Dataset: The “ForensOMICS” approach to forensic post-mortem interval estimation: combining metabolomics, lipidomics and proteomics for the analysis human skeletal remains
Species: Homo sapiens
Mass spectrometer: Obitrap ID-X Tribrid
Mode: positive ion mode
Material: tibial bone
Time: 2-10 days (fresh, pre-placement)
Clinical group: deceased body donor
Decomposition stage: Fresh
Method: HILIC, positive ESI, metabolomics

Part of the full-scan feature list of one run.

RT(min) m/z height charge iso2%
7.41 358.208 5.9e4 - -
7.42 154.097 2.9e5 - -
7.42 476.213 1.2e5 - -
7.43 615.345 6.0e4 - -
7.45 146.092 3.0e5 - -
7.45 229.165 7.3e4 - -
7.46 385.244 8.1e4 - -
7.47 387.260 1.2e5 - -
7.48 143.118 2.9e5 - -
7.48 483.256 1.6e5 - -
7.48 304.132 8.2e4 - -
7.48 160.127 7.9e4 - -
7.48 173.462 7.7e4 - -
7.48 721.506 7.4e4 - -
7.48 362.185 6.2e4 - -
7.48 524.708 6.1e4 - -
7.48 592.418 5.9e4 - -
7.49 582.291 1.3e5 - -
7.49 270.192 1.3e5 - -
7.52 118.086 3.1e5 - -
7.52 200.139 2.9e5 - -
7.52 753.972 1.3e5 - -
7.52 371.204 9.6e4 - -
7.52 496.251 9.2e4 - -
7.52 155.092 9.1e4 - -
7.52 626.324 8.0e4 - -
7.52 568.399 7.7e4 - -
7.52 398.203 7.7e4 - -
7.52 671.383 6.8e4 - -
7.52 202.129 6.5e4 - -
7.53 491.224 6.8e4 - -
7.54 469.240 6.9e4 - -
7.54 464.299 6.5e4 - -
7.55 274.150 1.9e5 - -
7.57 442.229 6.9e4 - -
7.58 735.294 6.4e4 - -
7.60 157.108 1.2e5 - -
7.60 285.191 9.3e4 - -
7.60 495.256 6.2e4 - -
7.60 640.403 6.0e4 - -
7.61 363.214 1.4e5 - -
7.62 140.081 1.2e5 - -
7.63 509.334 1.9e5 1 -
7.64 145.133 8.0e4 - -
7.66 173.460 1.0e5 - -
7.66 703.339 6.9e4 - -
7.67 115.086 3.5e5 - -
7.67 152.056 2.6e5 - -
7.67 284.171 1.6e5 - -
7.67 155.092 1.4e5 - -
7.67 141.958 1.2e5 - -
7.67 514.261 6.8e4 - -
7.68 256.176 3.0e5 - -
7.68 296.123 1.2e5 - -
7.68 541.272 1.1e5 - -
7.68 270.192 8.5e4 - -
7.68 836.587 7.8e4 - -
7.68 498.219 7.7e4 - -
7.68 336.191 6.8e4 - -
7.68 470.235 6.3e4 - -
7.70 429.245 4.2e5 1 -
7.70 427.814 8.8e4 - -
7.70 329.229 7.0e4 - -
7.71 367.161 2.6e5 1 -
7.71 442.240 1.6e5 - -
7.71 129.102 8.6e4 - -
7.71 295.139 8.5e4 - -
7.72 315.213 7.9e4 - -
7.73 638.324 6.2e4 - -
7.74 572.232 2.1e5 1 -
7.74 595.308 1.3e5 1 -
7.76 210.123 2.8e5 - -
7.76 297.191 2.3e5 1 -
7.76 328.161 9.9e4 - -
7.76 540.277 7.6e4 - -
7.76 444.281 5.9e4 - -
7.79 173.462 9.9e4 - -
7.82 131.118 1.2e5 - -
7.82 285.191 6.8e4 - -
7.85 118.086 2.9e5 - -
7.85 288.191 1.6e5 - -
7.85 258.181 1.2e5 - -
7.85 611.314 1.2e5 1 -
7.85 430.265 8.0e4 - -
7.86 383.192 1.2e5 - -
7.86 345.188 7.3e4 - -
7.86 428.250 6.5e4 - -
7.86 425.214 6.3e4 - -
7.87 125.986 6.3e4 - -
7.88 230.161 1.2e5 - -
7.88 358.208 8.2e4 - -
7.88 335.132 6.5e4 - -
7.89 313.150 3.0e5 1 -
7.89 240.134 1.3e5 - -
7.89 296.123 8.9e4 - -
7.89 300.155 7.5e4 - -
7.90 230.186 4.1e5 1 -
7.90 173.459 9.9e4 - -
7.90 200.139 7.9e4 - -
7.91 132.102 6.8e4 - -
